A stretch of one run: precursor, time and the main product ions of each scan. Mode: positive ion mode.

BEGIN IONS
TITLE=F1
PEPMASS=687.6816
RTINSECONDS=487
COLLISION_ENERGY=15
116.0729 12
129.1028 44
130.1069 15
169.0991 12
183.0752 16
195.1158 20
226.1174 18
240.1358 13
282.1685 12
351.1986 15
511.2434 12
522.5093 11
579.7690 12
596.2705 12
598.2788 12
606.7341 12
617.2947 15
628.3239 12
629.8319 13
630.2866 13
639.2511 12
642.7191 14
643.6403 17
650.0009 21
650.7238 15
650.7903 13
662.7316 12
664.3185 16
671.0959 17
671.8253 12
673.3041 13
676.9266 19
681.9967 12
682.0222 14
683.0101 12
687.6815 100
END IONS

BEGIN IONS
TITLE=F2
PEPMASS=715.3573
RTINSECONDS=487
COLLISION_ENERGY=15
129.0622 23
129.1028 100
136.0781 26
155.0820 29
185.0923 24
216.1336 24
226.1120 24
240.1309 27
311.1743 25
462.8343 24
614.0984 34
637.2939 31
640.0984 24
649.3453 41
650.9890 23
656.9325 44
660.1403 41
661.3520 27
664.1306 30
670.3212 36
671.0949 40
681.8535 45
682.6385 24
691.3632 36
691.9033 24
692.3008 26
693.6378 38
698.5128 43
699.4963 40
699.8477 26
706.3782 33
708.5240 24
712.3670 26
713.3770 29
713.7048 33
715.3583 38
END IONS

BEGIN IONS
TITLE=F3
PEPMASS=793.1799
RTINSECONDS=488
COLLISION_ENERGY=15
104.0537 21
129.1034 57
136.0759 23
143.1183 33
245.0751 44
338.1697 21
622.6716 22
627.5773 22
669.9330 27
690.6519 37
704.9501 27
708.1110 22
718.5629 23
733.6011 22
734.3409 45
737.3823 30
756.8502 33
756.8824 25
765.3658 31
770.2202 29
779.7935 22
782.1890 34
782.3666 21
783.0348 27
784.0219 26
784.3809 23
785.1768 23
786.7247 35
789.1755 23
789.3649 40
789.5782 100
789.7709 29
789.9670 28
790.3724 35
790.9901 21
END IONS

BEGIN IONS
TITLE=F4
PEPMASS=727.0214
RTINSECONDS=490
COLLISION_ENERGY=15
129.1029 100
155.0816 80
224.1047 35
226.1200 44
272.0863 36
379.1776 41
415.1406 38
504.2540 34
519.9425 34
527.2658 38
579.3285 34
618.2949 66
624.6588 35
630.0968 34
663.7523 38
667.3107 34
669.3412 37
677.1506 34
679.5532 46
680.5931 43
694.9021 35
695.1606 42
696.6541 37
701.3769 51
702.6293 96
703.8537 37
712.3520 63
712.9381 50
713.1019 42
719.8426 44
720.6172 38
722.5840 34
722.6093 34
723.9501 57
725.0226 44
725.3619 43
END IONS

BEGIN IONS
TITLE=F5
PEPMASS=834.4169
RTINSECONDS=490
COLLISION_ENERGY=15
125.0741 56
129.1022 100
138.0560 92
327.8967 45
345.1723 86
454.2521 48
589.2815 61
590.2892 45
618.2407 55
670.3114 85
701.8604 47
708.0732 65
727.3151 65
745.1257 76
745.3675 47
745.3799 69
756.1235 47
759.9816 72
771.1606 47
773.4058 45
776.9230 59
780.0959 58
783.3621 52
791.7964 54
792.3718 64
797.5961 61
802.3422 60
803.6140 66
815.2594 53
815.9149 66
820.3782 50
829.6752 55
830.2541 67
830.3580 53
830.8268 51
832.9078 56
END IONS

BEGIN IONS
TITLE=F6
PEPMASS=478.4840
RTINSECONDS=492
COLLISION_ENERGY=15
121.0686 65
123.0904 43
129.1006 64
150.9888 48
159.0799 49
167.0970 49
169.1379 55
173.0934 49
185.0957 62
202.1066 57
208.0801 43
209.0934 56
210.1629 45
213.0911 52
224.0562 51
227.1234 44
249.0971 56
261.2733 45
305.1942 65
314.1557 100
321.1524 55
323.0857 46
345.6852 59
356.6671 92
376.0793 54
376.8527 56
389.1200 47
419.1398 47
422.7585 51
434.9249 55
446.2759 50
452.2627 52
453.7214 45
466.2787 65
470.2333 55
475.2383 53
END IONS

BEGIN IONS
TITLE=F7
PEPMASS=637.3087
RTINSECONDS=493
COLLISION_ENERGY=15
129.1024 87
136.0753 97
235.1192 84
269.1225 64
316.1159 60
325.2031 83
359.1562 62
388.1196 72
390.1447 98
393.4150 65
401.4757 85
412.7383 66
451.2185 69
478.7126 60
497.0026 98
497.2657 71
503.2642 91
521.2416 68
527.5585 71
530.1790 71
555.5665 65
568.6886 62
573.2814 58
577.2781 64
582.7928 65
583.2933 83
596.7453 60
598.7807 64
603.6274 62
617.3499 69
617.7712 67
621.1131 65
627.0073 70
630.3305 100
630.7609 76
632.0959 62
END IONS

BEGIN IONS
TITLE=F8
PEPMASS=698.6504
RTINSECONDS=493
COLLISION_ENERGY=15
110.0696 30
129.1041 100
138.0549 27
141.1017 33
155.0810 37
282.1846 26
308.1254 36
312.3390 36
347.1351 28
399.8572 27
415.7562 35
419.1988 33
428.4121 27
553.4025 37
556.3326 32
559.2789 39
590.6722 42
610.5670 34
614.2875 27
614.7437 27
623.0320 33
624.3058 36
640.2847 45
640.5956 34
643.5842 33
648.3397 26
661.7385 27
665.3474 41
673.8002 28
676.3206 53
680.1735 28
687.3482 39
689.0185 40
693.9572 35
694.6447 28
694.8455 29
END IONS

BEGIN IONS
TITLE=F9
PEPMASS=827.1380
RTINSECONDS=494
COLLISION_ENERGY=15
129.1042 66
479.7552 42
497.2050 42
563.6989 55
594.6413 51
653.8371 47
715.8223 44
717.2817 50
728.2739 67
764.1511 42
766.3373 63
770.0371 42
773.1075 44
774.0616 56
777.9182 50
790.5578 60
794.7358 43
802.5296 47
806.3899 100
808.4090 49
809.1545 46
811.2407 61
812.1241 78
818.4324 49
821.3674 48
821.7935 58
823.1223 43
824.1384 47
824.3875 54
825.0958 48
827.1462 65
END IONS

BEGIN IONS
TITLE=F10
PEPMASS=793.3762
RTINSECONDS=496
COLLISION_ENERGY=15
101.0709 44
129.1035 57
186.1246 44
213.0854 63
226.1161 43
240.1333 44
244.0618 39
388.1621 41
566.2304 42
608.2756 41
646.0616 80
685.3256 44
691.3971 47
711.3429 39
727.8347 39
729.3525 43
734.9600 53
737.6495 40
738.1888 37
745.3497 50
748.8607 54
750.8997 58
750.9265 38
750.9389 41
753.0366 37
753.3559 48
758.3851 38
758.8835 62
761.3883 45
763.3259 85
764.5231 45
766.2869 41
781.0005 100
790.0737 64
791.6476 56
791.7017 44
END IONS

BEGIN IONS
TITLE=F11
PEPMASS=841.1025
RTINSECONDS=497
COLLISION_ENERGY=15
110.0711 34
155.0814 44
226.1173 21
263.1409 25
268.1658 18
417.2174 100
522.2834 20
570.2638 20
699.3368 25
700.3552 18
708.3816 38
709.3799 19
775.3965 19
775.5914 31
779.4215 20
779.8867 21
789.7322 22
792.4209 43
792.9223 34
793.4222 23
810.1065 28
819.2031 29
822.5765 22
822.9370 19
824.4554 50
825.4455 25
829.1395 23
829.4449 18
833.4027 20
833.4735 21
835.7340 19
836.9083 20
837.0576 19
837.7254 18
838.0602 38
839.0626 18
END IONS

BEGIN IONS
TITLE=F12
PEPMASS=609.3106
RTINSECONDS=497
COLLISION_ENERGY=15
129.1016 71
130.0867 64
131.0810 42
144.0873 56
147.1121 45
159.0953 44
164.0789 43
169.0987 60
185.0890 70
187.0892 100
195.0790 63
199.0718 44
223.0365 42
228.1316 91
237.0952 44
241.1268 44
255.7464 42
296.1187 42
310.7000 60
313.1117 58
330.1008 41
333.6519 40
355.0706 89
367.1547 40
460.6939 46
468.2668 43
498.7415 49
519.1130 50
525.2156 41
534.0902 51
563.2555 55
564.6592 47
565.7998 42
575.7288 62
578.0195 50
593.2357 46
END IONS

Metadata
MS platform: Waters SYNAPT G2-S
